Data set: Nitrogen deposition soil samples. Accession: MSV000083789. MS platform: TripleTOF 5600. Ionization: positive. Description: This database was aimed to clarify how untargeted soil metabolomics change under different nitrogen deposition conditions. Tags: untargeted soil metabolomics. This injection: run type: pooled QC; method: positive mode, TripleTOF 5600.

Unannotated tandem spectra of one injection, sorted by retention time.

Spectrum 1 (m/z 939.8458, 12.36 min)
665.6019 100
939.8467 91
384.3212 24
401.3584 21
683.6111 20
921.8463 11
921.8162 7
639.5826 6
647.5961 6
665.5462 3
355.2975 3
639.5600 2
921.8710 2
921.9096 2
145.1037 1
131.0871 1

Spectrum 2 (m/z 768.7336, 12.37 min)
669.6310 100
768.7308 83
386.3440 71
403.3680 31
669.5914 20
100.1131 15
681.6504 4
83.0832 2

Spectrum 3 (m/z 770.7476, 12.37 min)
102.1288 100
770.7360 58
386.3417 16
671.6337 10
669.6268 10
671.6584 9
670.6366 8
645.6387 5
404.3827 4
693.6488 4
387.3453 4
405.3731 3
671.6068 3
105.0706 2
100.1118 2

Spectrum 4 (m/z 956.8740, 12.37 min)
939.8407 100
665.5945 82
401.3519 20
384.3270 12
921.8343 9
683.5918 6
683.6204 5
639.5913 4
956.8606 2
639.6091 2
921.8753 2
940.8435 1

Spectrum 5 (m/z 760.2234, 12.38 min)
665.5970 100
701.6158 64
401.3545 40
384.3239 37
683.6000 18
386.3421 17
760.2206 6
669.6255 5
697.6303 4
355.2906 3
105.0712 3
647.6116 2
665.5430 2
355.3081 2
683.6645 2
403.3633 2
367.3004 2
145.1017 1
281.0483 1
683.5690 1

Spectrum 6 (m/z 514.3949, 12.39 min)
514.3917 100
133.0861 51
177.1098 39
89.0649 21
80.0524 20
89.0583 17
142.1609 9
117.0896 8
71.0906 6

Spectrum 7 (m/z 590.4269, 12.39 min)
573.2846 100
590.4308 35
573.3922 25
173.0791 17
373.1876 15
201.1096 13
111.0471 12
291.2327 11
335.2521 10
573.3242 10
501.2329 9
155.0741 8
129.0535 8
247.2125 6
529.3807 6
447.2571 6
373.1759 5
155.0631 5
71.0864 4
89.0603 4
133.0877 3
255.2199 2
227.1332 2
121.0644 1

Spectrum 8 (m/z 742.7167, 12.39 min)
691.6086 100
742.7165 89
74.0987 27
669.6066 13
647.6462 9
665.6272 8
665.5911 8
401.3560 8
386.3430 7
647.6229 7
669.6476 6
384.3198 6
683.6686 5
683.6443 4
692.6101 2
403.3774 2
665.5660 2
100.1129 2
417.0266 2
386.3185 2
353.1309 2
697.6620 2

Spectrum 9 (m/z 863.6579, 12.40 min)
195.0371 100
707.5928 57
863.6537 48
723.6011 8
134.9784 7
116.9689 7
152.9877 5
692.6123 4
723.5690 2
669.6370 2
196.0423 1

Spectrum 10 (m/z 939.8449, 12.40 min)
665.5955 100
939.8469 77
639.5948 20
384.3240 19
665.5610 19
401.3531 18
921.8301 12
683.5927 7
683.6208 7
639.5697 6
921.7820 3
367.3016 3
921.8585 2
921.9000 2
358.3093 2
666.5958 2

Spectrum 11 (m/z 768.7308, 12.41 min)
768.7266 100
669.6247 55
386.3385 52
403.3698 19
100.1130 17
645.6307 5
105.0731 3
122.0953 2
665.5751 2
579.5279 2
509.4588 2
708.6226 1
397.1830 1
396.1751 1
83.0863 1
523.4688 1
102.1281 1
121.1007 1
74.0959 1
143.0884 1

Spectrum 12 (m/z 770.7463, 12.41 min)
770.7359 100
102.1280 94
386.3429 15
122.0957 12
387.3440 11
681.6614 10
670.6332 10
669.6238 9
649.6497 6
645.6163 6
100.1142 5
671.6284 5
404.3645 4
671.6489 4
388.3471 4
105.0686 3
681.6355 2
102.0924 2
403.3546 2
97.1020 2
114.1287 2
703.5839 2
693.6312 2
649.6889 2
101.1143 2
671.6077 1
74.0978 1

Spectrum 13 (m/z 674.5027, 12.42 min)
639.5776 100
358.3068 35
375.3272 25
384.3207 24
657.5818 22
401.3504 13
105.0698 9
358.3329 6
355.2935 5
657.4659 3
229.1897 2
177.1124 2
133.0874 1
384.3413 1
85.1002 1

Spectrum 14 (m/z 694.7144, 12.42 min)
649.6559 100
383.3962 25
366.3716 6
676.6186 4
100.1116 3
676.7033 2
676.6722 2
650.6478 2
384.3044 1
650.6838 1
358.2950 1

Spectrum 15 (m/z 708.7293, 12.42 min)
649.6577 100
383.3976 23
366.3770 7
100.1129 4
706.3995 2
650.6492 2
645.6274 1
663.4424 1
650.6812 1

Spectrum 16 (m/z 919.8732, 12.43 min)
919.8658 100
645.6123 80
381.3790 15
663.6460 9
901.8509 9
663.6232 7
901.8869 5
619.5997 5
645.6980 2
663.6887 1

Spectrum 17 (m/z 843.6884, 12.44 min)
649.6585 100
843.6865 30
195.0364 30
723.6151 9
383.3965 8
723.5862 8
158.1548 3
725.5846 3
682.6250 3
682.6575 3
116.9682 2
724.6188 2
100.1118 2
366.3640 2
366.3871 2
159.1538 2
134.9863 1
650.6537 1
564.5177 1
723.5468 1
681.6277 1

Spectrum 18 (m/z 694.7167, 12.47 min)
649.6581 100
691.6058 28
383.3978 25
691.5662 5
676.6829 4
676.6576 3
100.1138 3
366.3784 2
353.1364 1
676.6183 1
649.7103 1
647.6032 1

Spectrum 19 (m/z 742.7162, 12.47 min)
742.7121 100
683.6418 53
386.3453 41
647.6284 39
665.6023 36
74.0981 32
384.3313 28
683.5984 20
665.6262 13
401.3561 11
395.1958 6
669.6176 6
647.6452 6
401.3421 5
383.3871 5
365.3785 5
646.6367 4
382.3845 4
549.3605 4
386.3241 3
667.6009 3
367.2966 3
163.0697 3
80.0481 3
683.6740 2
60.0836 2
105.0710 2
122.0981 1
46.0694 1

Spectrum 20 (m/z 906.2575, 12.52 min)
906.2549 100
429.0868 46
355.0695 38
341.0201 19
281.0513 13
221.0842 11
267.0011 5
207.0312 4
503.1147 4
295.1028 3
147.0629 3
400.9883 2
889.2384 2
415.0347 2
724.5928 2
723.5930 2
489.0679 1
475.0070 1
326.9703 1
369.1197 1
724.6130 1
73.0485 1
577.1417 1
489.0490 1

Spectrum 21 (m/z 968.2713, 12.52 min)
80.0508 100
666.5919 67
667.6167 53
668.6229 43
665.5959 43
950.8563 33
402.3557 30
403.3680 29
386.3408 27
968.2653 23
401.3540 22
639.5789 16
667.5836 14
668.6661 12
384.3227 12
951.8910 11
404.3642 11
867.6669 11
665.6247 11
949.8417 9
385.3270 7
281.0527 6
951.8605 6
950.9064 6
355.0760 5
341.0169 5
724.6115 5
667.6475 5
665.5506 5
387.3481 4
341.0000 3
401.3846 2

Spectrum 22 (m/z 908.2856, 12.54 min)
431.0874 100
429.0877 90
355.0696 77
430.0885 56
357.0665 52
341.0186 49
356.0699 44
221.0838 41
281.0519 36
343.0146 26
342.0191 22
283.0491 18
147.0660 13
282.0496 13
222.0843 13
207.0318 12
223.0825 11
295.1012 11
505.1061 11
891.2284 10
266.9994 9
503.1058 7
415.0365 7
417.0352 7
400.9844 7
905.3895 6
296.1002 6
73.0488 5
504.1033 4
208.0322 4
401.9793 4
491.0480 4
369.1176 4
267.9967 4
402.9798 3
299.0556 3

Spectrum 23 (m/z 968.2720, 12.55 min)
80.0507 100
667.6123 45
668.6104 35
665.5877 15
401.3522 14
968.2716 12
386.3395 12
666.6153 12
666.5825 11
384.3283 11
950.8544 10
403.3752 10
402.3569 9
665.6098 8
385.3246 7
387.3434 6
949.8704 6
683.6288 5
950.8961 5
668.6393 4
951.8857 4
384.3120 4
951.8527 4
384.3521 3
639.5988 3
951.8203 3
358.3074 3
708.5919 3
304.3022 3
683.5955 3
723.6113 2
404.3715 2
951.9218 2
724.5966 1
387.3627 1

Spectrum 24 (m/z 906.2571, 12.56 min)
906.2556 100
429.0883 42
355.0689 32
341.0180 17
281.0518 12
221.0843 9
207.0321 4
295.1036 3
503.1097 3
147.0658 3
266.9977 3
415.0376 2
400.9862 2
489.0537 1
889.2196 1
369.1265 1
73.0486 1
326.9643 1
577.1318 1
651.1391 1
889.2692 1
724.5909 1
475.0026 1
724.6142 1
723.6002 1

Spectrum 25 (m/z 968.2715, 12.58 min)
668.6104 100
667.6083 92
80.0511 28
401.3528 22
950.8762 20
386.3385 15
384.3219 13
403.3680 11
402.3572 8
387.3393 8
665.5921 6
666.6010 5
385.3312 5
404.3708 5
951.8879 5
949.8516 5
355.3015 4
105.0735 2
951.9296 2
950.8152 1
666.5709 1
949.8317 1

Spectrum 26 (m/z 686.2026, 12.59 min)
668.6121 100
386.3419 78
669.6264 59
403.3698 27
387.3440 27
384.3254 15
385.3317 13
402.3528 11
404.3713 11
667.6071 10
401.3491 10
105.0701 8
343.0155 3
341.0177 3
342.0221 2
641.5954 2
356.0845 2
355.2958 2
429.0967 2
368.3045 1
131.0866 1
367.3051 1
294.2791 1
356.2994 1
122.0962 1
357.0638 1

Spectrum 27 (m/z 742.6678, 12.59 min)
683.6474 100
665.6028 71
647.6346 68
386.3468 34
384.3263 34
665.6508 26
401.3454 25
665.5653 16
382.3855 14
682.6556 14
697.6643 12
646.6206 10
386.3245 9
80.0526 9
383.3882 9
381.3892 9
355.2987 8
387.3505 8
74.0978 8
683.5867 6
669.6082 6
664.6212 6
515.2329 5
742.6731 5
396.1817 5
697.6223 5
683.6913 5
669.6439 5
105.0713 4
100.1138 4
403.3675 4
367.3030 3
667.6469 3
386.3948 2
647.6024 1
414.3772 1

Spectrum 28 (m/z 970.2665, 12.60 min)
669.6208 100
668.6190 76
80.0498 53
670.6335 42
667.6146 35
386.3314 29
404.3654 21
970.2654 19
952.8763 16
387.3399 13
385.3246 13
388.3553 12
384.3291 11
403.3718 11
951.8925 7
951.9172 7
405.3827 6
395.1843 6
670.6085 6
670.5807 4
387.3553 4
402.3455 3
402.3618 3
387.3199 3
667.5892 3
81.0625 2
665.6029 2
384.3111 1

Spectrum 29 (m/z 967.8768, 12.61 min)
667.6102 100
967.8745 89
949.8666 19
386.3413 15
384.3250 14
401.3503 13
403.3672 13
668.6066 1
665.5958 1

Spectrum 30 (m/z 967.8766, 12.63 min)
667.6104 100
967.8766 86
949.8639 18
386.3406 16
403.3675 15
401.3507 14
384.3246 11
668.6162 2
665.5972 2
355.3000 1
